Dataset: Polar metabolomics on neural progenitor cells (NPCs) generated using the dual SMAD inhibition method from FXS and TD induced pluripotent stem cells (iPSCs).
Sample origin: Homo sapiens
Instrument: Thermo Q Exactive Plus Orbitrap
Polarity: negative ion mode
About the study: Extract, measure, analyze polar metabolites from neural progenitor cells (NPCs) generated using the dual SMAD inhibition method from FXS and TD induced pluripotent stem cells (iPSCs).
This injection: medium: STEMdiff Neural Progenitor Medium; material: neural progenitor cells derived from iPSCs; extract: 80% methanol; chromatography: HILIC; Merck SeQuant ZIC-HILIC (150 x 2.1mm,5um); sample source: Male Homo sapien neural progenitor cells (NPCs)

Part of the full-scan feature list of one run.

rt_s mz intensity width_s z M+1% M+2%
453 242.961 1.7e5 10 - - -
453 239.114 1.7e5 10 - - -
453 273.120 1.6e5 14 - - -
453 163.839 1.5e5 6 - - -
453 239.069 1.5e5 4 - - -
453 370.868 1.4e5 13 1 35 -
453 235.931 1.4e5 9 - - -
453 442.867 1.4e5 10 - - -
453 260.918 2.3e5 13 - - -
454 217.082 7.9e5 14 - - -
454 172.027 4.4e5 7 - - -
454 259.920 4.3e5 11 - - -
454 269.014 3.4e5 10 - - -
454 346.891 3.2e5 13 1 19 45
454 227.069 3.1e5 4 - - -
454 182.056 2.7e5 7 - - -
454 156.040 2.7e5 16 - - -
454 180.040 2.4e5 9 - - -
454 98.035 2.4e5 6 - - -
454 219.088 2.3e5 10 - - -
454 258.100 2.0e5 6 - - -
454 242.068 1.9e5 3 - - -
454 122.023 1.7e5 13 - - -
454 377.086 1.5e5 17 - - -
454 245.079 1.5e5 4 - - -
454 296.126 1.4e5 6 - - -
454 252.065 1.4e5 7 - - -
454 278.938 1.4e5 10 - - -
454 262.094 1.4e5 4 - - -
454 266.081 1.3e5 21 - - -
454 247.040 1.3e5 10 - - -
454 355.919 1.3e5 10 - - -
454 270.898 1.3e5 17 - - -
455 356.915 1.8e5 13 - - -
455 365.124 1.3e5 10 - - -
456 78.958 1.1e6 13 - - -
456 197.957 8.0e5 11 - - -
456 132.945 4.7e5 13 - - -
456 253.942 3.3e5 10 - - -
456 248.054 3.2e5 14 - - -
